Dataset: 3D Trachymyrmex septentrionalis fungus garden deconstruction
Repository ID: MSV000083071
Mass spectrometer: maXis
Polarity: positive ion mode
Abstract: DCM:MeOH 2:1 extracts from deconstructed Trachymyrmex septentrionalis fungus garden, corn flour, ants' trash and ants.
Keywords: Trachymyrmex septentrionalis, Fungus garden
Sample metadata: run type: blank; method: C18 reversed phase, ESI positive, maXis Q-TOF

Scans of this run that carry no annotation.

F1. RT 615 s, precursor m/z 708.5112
439.2021[20],
440.2094[4],
495.2652[100],
496.2681[29],
497.2728[6],
551.3281[100],
552.3315[37],
553.3387[6],
607.3909[78],
608.3927[34],
609.3954[7],
663.4526[44],
664.4556[23],
665.4630[7]

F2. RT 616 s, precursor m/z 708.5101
439.1993[15],
440.2042[5],
495.2654[100],
496.2670[32],
497.2715[4],
551.3264[85],
552.3300[29],
553.3309[9],
607.3895[76],
608.3966[30],
609.3954[4],
663.4530[46],
664.4572[17],
665.4596[4]

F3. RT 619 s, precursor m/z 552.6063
267.2674[25],
268.2933[11],
269.2688[6],
282.3112[12],
284.3310[16],
296.3319[23],
297.3260[16],
300.3263[11],
311.3021[7],
356.3877[64],
357.3880[34],
534.5794[8],
550.6022[100],
552.6008[81]

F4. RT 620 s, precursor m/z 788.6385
109.1106[4],
124.0885[4],
237.1309[4],
279.0963[4],
495.2732[4],
496.2658[4],
720.4802[6],
720.6464[100],
721.6483[60],
722.6440[23],
723.6269[5],
723.6920[6],
739.4164[5],
742.6382[6]

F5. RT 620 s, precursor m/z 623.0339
289.9447[13],
300.3261[44],
351.9590[14],
393.9700[26],
413.9774[21],
415.9808[16],
455.9928[20],
475.9886[25],
477.9867[37],
540.0059[100],
541.0062[18],
558.0201[39],
620.7040[66],
623.0308[84]

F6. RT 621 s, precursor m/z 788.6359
124.0843[4],
173.1231[4],
184.0695[3],
482.2239[3],
489.3380[3],
717.6293[4],
720.5747[7],
720.6466[100],
721.6488[46],
722.4025[3],
722.6551[11],
740.4346[4],
741.4222[5],
786.6123[3]

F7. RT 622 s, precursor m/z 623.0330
289.9414[9],
300.3298[27],
331.9536[12],
393.9666[23],
415.9769[15],
455.9878[19],
475.9926[10],
477.9910[38],
540.0056[100],
541.0002[12],
558.0200[31],
620.6510[10],
620.7085[42],
623.0294[71]

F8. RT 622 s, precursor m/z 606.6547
239.0923[12],
267.2673[5],
284.2984[14],
284.3343[5],
285.0093[5],
285.2987[5],
296.3322[8],
299.0626[10],
300.3220[5],
323.3232[6],
328.3495[6],
355.0710[10],
604.6772[6],
606.6526[100]

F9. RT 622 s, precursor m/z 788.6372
124.0901[12],
125.0837[4],
137.1337[5],
184.0745[8],
192.0473[4],
309.1288[4],
483.1872[4],
489.3699[4],
551.3163[5],
720.6423[100],
721.6539[75],
722.6567[30],
723.6553[7],
785.5792[6]

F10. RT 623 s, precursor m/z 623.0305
300.3287[32],
301.3321[15],
393.9695[37],
413.9793[14],
415.9776[27],
455.9876[19],
457.9810[15],
475.9922[14],
477.9910[19],
478.9822[12],
540.0081[76],
558.0107[32],
620.7027[54],
623.0315[100]

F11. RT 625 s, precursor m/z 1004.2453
223.0630[14],
299.0620[14],
300.0625[15],
301.0580[19],
355.0692[35],
356.0693[19],
357.0659[28],
359.0251[16],
361.0222[15],
371.1004[17],
373.0898[21],
429.0858[18],
431.0860[17],
1004.2472[100]

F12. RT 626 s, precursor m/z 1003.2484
223.0661[22],
299.0632[44],
300.0591[21],
355.0683[74],
356.0720[69],
357.0681[46],
359.0318[36],
360.0279[20],
361.0310[21],
371.0988[23],
373.0907[25],
429.0919[20],
430.0912[20],
1003.2448[100]

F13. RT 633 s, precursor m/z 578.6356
135.0068[23],
200.2030[34],
268.3020[22],
270.3122[41],
282.2724[26],
284.3376[32],
300.3275[85],
300.9308[23],
312.3684[22],
326.3877[23],
338.3731[41],
354.3926[22],
367.3844[22],
576.6419[100]

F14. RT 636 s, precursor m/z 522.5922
115.9694[4],
267.2570[5],
268.2976[10],
270.3149[12],
282.3156[8],
284.3097[5],
296.3274[8],
300.3223[5],
328.3558[20],
352.3650[11],
353.1676[8],
356.3914[5],
370.3658[10],
522.5939[100]

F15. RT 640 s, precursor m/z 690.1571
225.0425[23],
227.0410[19],
239.0943[38],
241.0933[30],
301.0549[21],
356.0705[26],
357.0672[25],
359.0324[27],
360.0282[42],
361.0257[67],
362.0293[38],
363.0273[19],
432.0919[24],
690.1595[100]

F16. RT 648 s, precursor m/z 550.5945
171.0085[9],
267.2733[39],
270.3178[15],
272.3046[19],
279.2840[10],
282.2802[13],
282.3178[13],
296.3263[58],
298.3475[11],
300.3322[9],
338.3749[13],
340.3326[9],
356.3886[100],
548.6439[10]

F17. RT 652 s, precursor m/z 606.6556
167.0560[4],
239.0953[6],
267.2650[7],
284.3320[4],
285.0061[3],
296.3358[5],
323.3271[9],
340.3936[6],
352.3892[3],
503.3033[3],
590.6743[4],
604.6431[4],
604.6754[7],
606.6544[100]

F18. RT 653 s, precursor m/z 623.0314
300.3240[35],
301.3306[19],
331.9504[17],
352.9403[13],
393.9749[42],
413.9756[23],
415.9783[18],
455.9933[25],
475.9948[23],
477.9871[34],
540.0082[96],
558.0242[38],
620.7097[92],
623.0328[100]

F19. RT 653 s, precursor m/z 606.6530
107.0807[4],
124.0873[8],
137.1337[4],
267.2785[8],
282.3080[4],
284.3286[8],
296.3309[8],
326.3797[4],
328.3614[5],
352.3748[5],
353.1026[5],
353.4107[5],
604.6542[9],
606.6530[100]

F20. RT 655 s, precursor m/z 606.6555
239.0919[8],
249.0627[6],
268.2688[7],
270.2830[7],
291.1165[8],
296.3076[9],
296.3316[14],
323.3288[7],
323.3551[6],
370.3921[5],
407.2260[7],
604.4425[7],
604.5603[10],
606.6508[100]

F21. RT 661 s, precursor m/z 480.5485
118.0835[3],
172.2081[3],
200.2375[2],
243.2133[3],
268.3149[3],
282.3235[6],
300.3269[3],
338.3778[6],
339.3809[4],
352.4048[3],
356.3426[3],
356.3925[23],
357.3865[6],
480.5481[100]

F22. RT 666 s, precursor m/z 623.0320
300.3286[85],
301.3304[23],
331.9500[23],
393.9725[28],
413.9758[23],
415.9765[27],
455.9906[31],
475.9948[21],
477.9855[45],
540.0041[100],
541.0179[19],
558.0161[56],
620.7023[95],
623.0355[87]

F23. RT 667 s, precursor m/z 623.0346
125.9934[20],
300.3288[96],
301.3280[17],
351.9684[18],
393.9681[24],
413.9788[23],
415.9421[22],
455.9878[25],
475.9969[27],
477.9852[58],
540.0114[94],
558.0184[28],
620.7064[100],
623.0327[92]

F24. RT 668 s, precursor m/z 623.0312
287.9494[14],
289.9443[13],
300.3261[47],
301.3324[17],
395.9659[11],
413.9724[12],
455.9992[22],
477.9897[36],
478.9734[15],
540.0082[75],
558.0054[11],
620.6364[13],
620.7070[48],
623.0328[100]

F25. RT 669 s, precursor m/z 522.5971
156.1330[6],
267.2674[9],
268.3008[9],
270.3139[9],
282.3234[9],
300.3280[8],
323.3323[8],
328.3623[12],
352.3986[8],
370.3626[11],
520.3484[6],
520.5511[6],
520.5911[10],
522.5947[100]

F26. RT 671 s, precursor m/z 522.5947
239.2404[4],
268.2997[5],
282.3230[5],
323.3331[9],
328.3657[14],
338.3794[11],
350.1718[5],
353.1129[5],
370.4017[7],
520.5363[8],
522.5940[100]

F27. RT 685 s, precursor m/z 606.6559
109.1035[6],
197.0752[6],
267.2710[7],
282.2805[14],
284.2922[8],
297.3367[6],
309.3260[5],
310.3073[6],
324.3295[5],
338.3733[7],
354.3688[4],
604.6376[4],
604.6817[8],
606.6553[100]

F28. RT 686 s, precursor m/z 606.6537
243.1875[5],
267.2723[8],
271.2823[5],
282.2790[13],
283.3247[5],
284.3394[8],
296.3285[9],
299.3023[8],
310.3027[9],
323.3306[11],
357.4009[6],
565.5748[6],
604.6453[5],
606.6550[100]

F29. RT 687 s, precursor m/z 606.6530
239.1348[5],
267.2710[5],
282.2777[9],
309.3309[6],
310.3121[13],
323.3339[5],
324.3189[6],
324.3444[5],
327.3285[5],
334.9305[4],
352.3987[9],
491.4748[5],
604.6588[6],
606.6491[100]

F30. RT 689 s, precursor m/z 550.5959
123.1150[17],
254.1353[15],
267.2681[37],
272.2897[23],
284.3250[28],
295.2979[16],
296.2924[15],
296.3281[92],
298.3187[15],
300.3214[26],
340.3923[18],
356.3893[100],
357.3828[17],
548.5717[23]

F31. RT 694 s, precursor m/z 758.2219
167.0551[57],
225.0416[31],
239.0956[44],
240.0958[12],
285.0102[13],
299.0620[100],
300.0597[22],
301.0593[15],
355.0706[36],
359.0303[71],
360.0296[19],
361.0263[14],
415.0369[23],
429.0888[22]

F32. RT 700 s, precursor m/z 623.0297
268.9837[19],
300.3186[67],
301.3293[37],
393.9729[23],
411.9770[23],
413.9809[18],
415.9758[22],
455.9872[61],
475.9946[18],
477.9831[37],
540.0078[100],
558.0068[27],
620.6968[73],
623.0242[78]

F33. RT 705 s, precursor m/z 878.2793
181.0744[5],
223.0642[4],
226.8800[4],
233.0214[4],
237.0789[100],
238.0792[25],
239.0811[10],
240.0736[4]

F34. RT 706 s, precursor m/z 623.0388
300.3224[58],
301.3314[23],
331.9574[20],
391.9718[19],
393.9744[17],
413.9821[23],
415.9803[25],
455.9834[22],
457.9940[21],
475.9893[27],
477.9904[40],
540.0118[100],
558.0205[29],
620.7128[80]

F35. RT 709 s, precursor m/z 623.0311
290.9270[12],
300.3257[38],
301.3252[20],
331.9534[16],
393.9681[12],
415.9624[15],
455.9880[25],
475.9900[30],
477.9844[32],
540.0095[100],
558.0162[40],
620.6514[14],
620.7048[50],
623.0307[82]

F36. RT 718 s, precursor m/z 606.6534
178.1435[5],
267.2635[13],
284.1313[5],
296.3382[6],
323.3300[12],
352.3980[9],
356.4029[8],
432.3097[5],
520.5670[5],
584.2874[6],
604.0048[6],
604.6410[6],
606.6522[100]

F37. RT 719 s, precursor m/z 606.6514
97.1003[6],
239.0959[9],
267.2742[6],
284.3292[7],
296.3282[8],
323.3234[8],
328.3584[9],
338.3782[5],
352.3939[6],
356.3796[9],
406.2150[6],
477.3903[5],
604.6827[6],
606.6537[100]

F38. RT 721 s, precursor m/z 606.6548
267.2766[12],
279.1157[5],
286.1278[5],
323.3326[9],
328.3535[5],
352.3926[5],
355.0736[5],
356.3817[5],
370.3728[6],
387.0179[7],
603.6187[5],
604.4192[5],
604.6310[7],
606.6559[100]

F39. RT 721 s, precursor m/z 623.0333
300.3261[64],
331.9540[32],
338.3877[13],
340.3534[14],
393.9769[23],
413.9687[25],
455.9815[30],
475.9945[14],
477.9880[40],
540.0048[85],
541.0057[14],
558.0193[18],
620.7075[98],
623.0297[100]

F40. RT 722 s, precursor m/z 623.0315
300.3242[87],
301.3271[20],
311.9532[25],
393.9750[30],
413.9736[29],
415.9851[16],
455.9868[45],
475.9921[25],
477.9853[42],
540.0058[100],
540.9955[19],
558.0211[56],
620.6990[57],
623.0320[77]

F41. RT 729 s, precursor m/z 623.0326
290.9275[7],
331.9550[14],
393.9737[25],
413.9755[8],
415.9733[23],
455.9861[23],
475.9922[22],
477.9879[37],
478.9891[9],
540.0081[90],
541.0093[13],
558.0137[30],
620.7039[19],
623.0340[100]

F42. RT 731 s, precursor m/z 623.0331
289.9429[9],
331.9506[10],
351.9609[7],
393.9683[15],
413.9779[10],
415.9743[16],
455.9866[25],
475.9926[17],
477.9878[44],
540.0070[100],
541.0089[10],
558.0211[29],
620.7079[9],
623.0325[98]

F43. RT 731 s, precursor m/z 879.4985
268.9808[3],
283.0183[3],
286.9911[100],
287.9922[8],
289.0010[4],
304.9994[8],
461.2003[2],
623.2521[2],
879.4955[35]

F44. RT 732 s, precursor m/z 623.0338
289.9438[8],
331.9521[10],
351.9599[7],
393.9709[32],
413.9764[17],
415.9741[18],
455.9864[23],
475.9966[28],
477.9913[49],
540.0066[100],
541.0078[12],
558.0146[34],
620.6956[7],
623.0329[99]

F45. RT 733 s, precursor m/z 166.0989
103.0542[4],
106.0681[5],
107.0627[12],
109.0784[4],
123.0911[12],
124.0883[100],
125.0757[11],
138.1029[4],
147.0879[5],
148.0861[21],
149.0956[3],
150.0894[4],
164.1165[4],
164.1488[4]

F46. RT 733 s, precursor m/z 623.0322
226.9540[7],
331.9581[11],
393.9688[17],
395.9644[8],
411.9812[7],
413.9786[13],
415.9679[11],
455.9836[22],
475.9916[20],
477.9896[37],
540.0068[86],
541.0057[10],
558.0239[23],
623.0275[100]

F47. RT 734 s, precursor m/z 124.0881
95.0657[7],
106.0670[3],
107.0633[8],
108.0837[4],
111.0824[3],
121.0835[3],
122.0969[12],
124.0895[100]

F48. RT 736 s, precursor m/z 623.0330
287.9462[9],
289.9413[9],
331.9527[9],
351.9579[12],
393.9704[24],
413.9769[15],
415.9709[13],
455.9869[14],
475.9944[34],
477.9864[30],
540.0065[100],
541.0070[12],
558.0135[30],
623.0303[97]

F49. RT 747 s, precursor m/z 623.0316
289.9436[8],
331.9542[11],
351.9601[7],
393.9692[21],
413.9755[13],
415.9723[14],
455.9878[19],
457.9829[8],
475.9944[20],
477.9882[39],
540.0055[98],
541.0094[12],
558.0156[31],
623.0314[100]

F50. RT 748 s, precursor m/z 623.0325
289.9431[8],
331.9545[12],
351.9593[8],
393.9706[23],
413.9770[16],
415.9743[15],
455.9881[22],
457.9831[8],
475.9933[26],
477.9891[43],
540.0057[100],
541.0096[12],
558.0167[36],
623.0324[97]

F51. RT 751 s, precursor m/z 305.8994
145.0533[6],
172.8653[8],
202.8650[8],
208.8821[8],
215.9039[10],
224.9040[10],
225.8933[10],
226.8946[100],
244.8677[7],
252.8968[11],
254.8951[13],
258.8770[9],
264.8759[6],
282.8835[12]

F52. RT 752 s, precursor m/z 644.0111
101.0722[7],
248.9055[6],
266.8868[6],
266.9106[13],
282.8788[9],
287.9514[6],
336.8067[6],
338.8357[7],
501.1666[7],
514.7304[6],
540.0028[10],
602.0049[9],
622.0230[13],
644.0089[100]

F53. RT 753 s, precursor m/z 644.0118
266.9100[15],
274.8098[7],
282.8925[6],
296.9117[6],
354.8285[8],
355.8450[7],
419.2347[6],
509.5717[7],
520.9745[7],
582.0315[11],
587.5008[8],
602.0079[7],
603.0204[7],
644.0089[100]

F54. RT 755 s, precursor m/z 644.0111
97.9991[6],
226.8811[7],
230.8896[6],
337.2009[8],
354.7997[8],
474.6920[8],
484.3715[7],
488.7461[9],
515.4399[7],
558.0195[11],
602.0253[23],
622.0283[14],
623.0436[8],
644.0076[100]

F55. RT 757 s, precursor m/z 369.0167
120.9780[91],
124.0880[100],
155.0059[99],
186.9021[62],
249.0670[63],
253.9084[70],
264.8783[76],
270.9795[79],
289.9443[77],
306.8846[64],
312.7525[65],
317.9945[60],
327.9554[64]

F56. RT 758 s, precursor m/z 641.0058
161.0952[9],
214.9170[12],
261.9347[15],
309.0000[8],
404.8996[8],
455.9804[9],
495.8547[8],
523.7377[10],
548.0272[9],
602.0200[100],
603.0303[28],
619.9880[8],
622.0255[24],
641.0097[9]

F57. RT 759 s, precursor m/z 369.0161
124.0868[100],
125.9911[25],
156.9958[49],
158.9237[26],
208.9665[26],
253.0111[28],
266.9103[25],
280.8739[29],
297.9774[30],
300.9757[26],
307.9906[27],
317.9969[34],
353.9551[39],
359.2446[42]

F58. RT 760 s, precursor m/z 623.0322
289.9427[6],
331.9528[12],
351.9594[9],
393.9702[23],
413.9760[15],
415.9730[14],
455.9878[21],
457.9818[8],
475.9924[22],
477.9890[36],
540.0063[100],
541.0079[11],
558.0166[32],
623.0324[83]

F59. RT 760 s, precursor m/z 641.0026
214.9139[8],
250.9392[11],
268.9233[8],
330.1653[6],
333.9568[8],
336.9426[7],
497.4130[7],
507.1800[6],
518.0087[11],
529.1149[6],
582.0101[9],
602.0234[100],
603.0342[20],
622.0231[24]

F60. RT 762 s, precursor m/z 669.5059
359.0285[2],
457.9742[2],
477.9917[3],
525.6648[2],
540.0002[4],
601.9725[3],
602.0295[14],
622.0278[100],
623.0331[12],
624.0277[4],
640.9736[2],
641.0164[3]

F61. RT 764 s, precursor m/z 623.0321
289.9434[7],
331.9531[12],
351.9597[8],
393.9697[20],
413.9768[16],
415.9715[15],
455.9872[22],
457.9842[6],
475.9945[23],
477.9887[38],
540.0059[100],
541.0087[12],
558.0167[33],
623.0318[89]

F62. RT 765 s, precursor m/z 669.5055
240.0951[3],
430.8771[3],
479.7701[3],
528.7720[3],
540.0110[9],
582.0343[4],
602.0238[25],
603.0257[4],
622.0301[100],
623.0306[20],
624.0344[3],
641.0109[4],
649.4907[3],
663.1299[3]

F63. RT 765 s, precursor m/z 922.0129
230.8925[5],
250.9355[4],
302.1353[6],
325.2189[5],
478.8343[4],
556.7823[6],
602.0153[5],
622.0323[25],
623.0420[9],
633.3449[6],
706.9666[4],
724.9861[4],
789.9871[6],
922.0105[100]

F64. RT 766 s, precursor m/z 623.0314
289.9432[6],
331.9535[12],
351.9598[10],
393.9697[21],
413.9760[15],
415.9727[14],
455.9865[20],
457.9830[6],
475.9932[21],
477.9901[36],
540.0054[100],
541.0073[12],
558.0162[34],
623.0305[92]

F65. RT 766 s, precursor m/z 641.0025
331.9525[3],
402.7662[5],
455.9884[7],
501.0190[3],
514.9319[4],
515.2049[3],
518.0065[7],
537.9984[3],
540.0034[4],
582.0132[11],
602.0195[100],
603.0223[10],
622.0177[10],
641.0006[10]

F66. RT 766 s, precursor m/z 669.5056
167.0506[3],
359.0408[2],
396.0240[3],
478.0027[3],
540.0032[5],
572.7415[3],
582.0120[3],
602.0264[21],
603.0210[5],
622.0292[100],
623.0307[16],
628.9696[2],
641.0053[4],
641.4929[3]

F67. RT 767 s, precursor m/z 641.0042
232.9249[3],
455.9951[5],
476.0038[3],
517.9958[6],
540.0178[4],
576.5345[3],
582.0258[9],
583.0056[3],
602.0236[100],
603.0278[19],
619.9763[3],
622.0288[5],
637.9773[3],
641.0003[11]

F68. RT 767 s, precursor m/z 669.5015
290.9326[3],
468.5521[3],
520.0058[5],
529.8054[3],
540.0053[9],
602.0220[30],
622.0316[100],
622.9769[3],
623.0289[18],
624.0369[3],
640.9977[4],
648.9925[5],
649.9863[3],
659.9941[4]

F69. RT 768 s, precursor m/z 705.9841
126.0994[7],
267.0000[6],
477.9817[7],
504.7419[7],
535.6875[6],
582.0175[14],
602.0233[46],
622.0237[28],
622.0734[7],
623.0336[10],
644.0104[100],
644.2983[6],
645.0148[7],
705.9802[43]

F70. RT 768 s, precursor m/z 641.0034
290.9701[2],
456.7888[3],
518.0049[5],
538.0176[5],
540.0059[8],
542.0047[3],
551.0959[3],
582.0087[7],
594.3145[3],
602.0214[100],
603.0176[17],
604.0291[2],
622.0236[10],
641.0043[21]

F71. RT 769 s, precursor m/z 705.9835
236.0193[7],
266.9166[7],
389.1906[8],
443.1338[8],
515.0987[6],
582.0253[11],
602.0217[40],
622.0376[21],
623.0291[8],
644.0087[100],
645.0200[10],
685.9699[6],
702.0334[7],
705.9802[53]

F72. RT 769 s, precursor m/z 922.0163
280.0600[5],
301.1220[5],
303.1495[5],
487.3161[5],
537.7473[6],
622.0222[30],
676.8427[7],
677.9993[6],
816.7866[5],
822.5840[5],
922.0168[100]

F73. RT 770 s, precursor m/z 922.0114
229.9724[4],
233.9522[5],
301.1366[4],
303.2454[6],
511.7614[4],
531.1995[4],
622.0363[18],
661.4755[4],
677.9941[4],
687.4400[4],
696.0009[4],
770.9683[4],
789.9718[5],
922.0122[100]

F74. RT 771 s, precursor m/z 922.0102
177.0078[6],
265.9178[5],
266.9134[5],
297.1401[5],
370.8713[5],
549.7881[5],
565.9652[9],
622.0279[35],
678.0040[7],
697.9949[5],
730.9360[5],
789.9846[5],
822.8435[5],
922.0081[100]

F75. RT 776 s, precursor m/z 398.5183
113.9670[6],
115.9618[48],
131.9734[24],
133.9711[100],
134.9687[8],
149.0152[8],
149.9917[8],
151.9816[47],
175.9775[9],
329.9829[7],
331.9615[8],
348.9864[8],
393.9653[10],
395.9610[10]

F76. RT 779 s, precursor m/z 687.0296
455.9898[20],
477.9899[12],
499.9878[9],
519.9993[21],
540.0022[91],
540.9955[8],
582.0082[21],
582.0473[9],
602.0197[100],
603.0131[19],
622.0369[18],
648.9894[13],
673.9564[8],
675.9449[11]

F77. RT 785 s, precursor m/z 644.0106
205.9580[7],
373.9691[7],
455.9830[6],
518.0010[11],
538.0041[6],
540.0110[7],
541.9924[11],
561.9904[9],
582.0175[22],
602.0203[97],
603.0146[21],
604.0270[10],
639.9786[9],
644.0099[100]

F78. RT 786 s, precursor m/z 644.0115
371.9563[8],
453.9936[7],
455.9895[13],
501.9981[7],
517.9916[7],
538.0047[9],
562.0037[20],
582.0155[25],
602.0264[100],
603.0331[13],
617.9685[10],
637.9750[7],
639.9732[11],
644.0097[70]

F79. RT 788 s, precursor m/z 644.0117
246.9148[9],
455.9827[14],
477.9811[10],
518.0063[13],
522.0073[10],
540.0021[16],
541.9991[10],
582.0187[16],
602.0206[100],
603.0136[10],
617.9777[9],
619.9750[10],
639.9615[12],
644.0130[82]

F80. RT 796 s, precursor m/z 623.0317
289.9453[6],
331.9536[11],
351.9584[8],
393.9698[26],
413.9752[13],
415.9737[16],
455.9877[21],
457.9816[6],
475.9924[25],
477.9894[42],
540.0056[100],
541.0088[12],
558.0160[34],
623.0323[97]

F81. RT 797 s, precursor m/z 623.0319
289.9432[7],
331.9531[13],
351.9603[10],
393.9693[24],
413.9763[14],
415.9715[14],
455.9868[21],
457.9821[7],
475.9931[23],
477.9887[41],
540.0055[100],
541.0092[11],
558.0165[34],
623.0320[87]

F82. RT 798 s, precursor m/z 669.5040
158.9639[4],
191.0480[4],
388.8747[3],
540.0110[9],
602.0330[11],
621.5884[3],
621.9625[5],
622.0272[100],
623.0459[17],
623.0988[4],
624.0356[14],
640.9932[4],
641.5086[4],
648.4909[4]

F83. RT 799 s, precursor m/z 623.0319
289.9423[7],
331.9532[12],
351.9603[7],
393.9697[20],
413.9765[14],
415.9719[13],
455.9862[19],
457.9813[6],
475.9929[23],
477.9887[38],
540.0051[100],
541.0074[11],
558.0145[34],
623.0312[91]

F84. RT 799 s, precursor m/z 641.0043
131.0114[5],
325.2094[6],
413.2668[5],
414.9274[5],
435.9757[7],
455.9962[9],
459.9959[5],
518.0012[6],
540.0109[6],
570.1917[4],
582.0123[11],
602.0234[100],
603.0385[13],
619.9647[4]

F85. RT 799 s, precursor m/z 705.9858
186.9633[9],
199.0038[6],
374.8813[7],
415.0010[6],
518.0073[11],
540.0017[7],
541.8741[7],
582.0070[11],
602.0212[57],
622.0372[22],
644.0070[100],
645.0013[9],
665.9675[6],
705.9819[53]

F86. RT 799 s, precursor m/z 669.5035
149.0258[3],
366.8635[3],
408.3335[4],
520.9930[2],
540.0062[5],
582.0301[3],
602.0222[18],
603.0118[3],
621.9610[2],
622.0312[100],
623.0364[19],
638.9899[5],
641.5374[3],
649.5031[4]

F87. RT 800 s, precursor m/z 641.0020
185.0636[4],
190.9904[4],
206.9702[5],
248.9657[3],
268.2668[3],
269.9305[4],
308.9895[5],
517.9992[7],
563.0057[4],
582.0144[9],
601.9513[4],
602.0212[100],
603.0339[17],
629.5970[3]

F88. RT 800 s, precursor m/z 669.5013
207.0953[3],
373.0805[3],
415.9403[3],
540.0157[5],
582.0228[5],
602.0245[15],
603.0297[4],
622.0306[100],
622.9524[5],
623.0433[14],
624.0301[5],
641.0273[3],
648.9985[3],
656.9931[3]

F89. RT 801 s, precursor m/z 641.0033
248.9691[6],
249.8904[5],
268.9549[6],
329.0268[5],
452.7711[6],
477.9802[5],
538.0093[6],
539.8853[5],
540.0112[12],
579.9407[5],
602.0296[100],
603.0309[24],
604.0416[5],
641.0035[12]

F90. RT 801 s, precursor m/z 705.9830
518.0326[5],
582.0251[12],
583.0304[7],
602.0258[38],
603.0285[12],
622.0317[14],
623.0210[6],
644.0091[100],
645.0070[22],
646.0103[6],
665.9518[5],
685.9638[5],
685.9949[8],
705.9769[29]

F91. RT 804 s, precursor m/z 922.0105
199.0385[4],
234.9462[5],
274.9244[5],
301.0809[4],
504.9162[4],
519.8661[4],
622.0374[6],
769.9875[5],
789.9955[5],
847.6732[4],
922.0158[100]
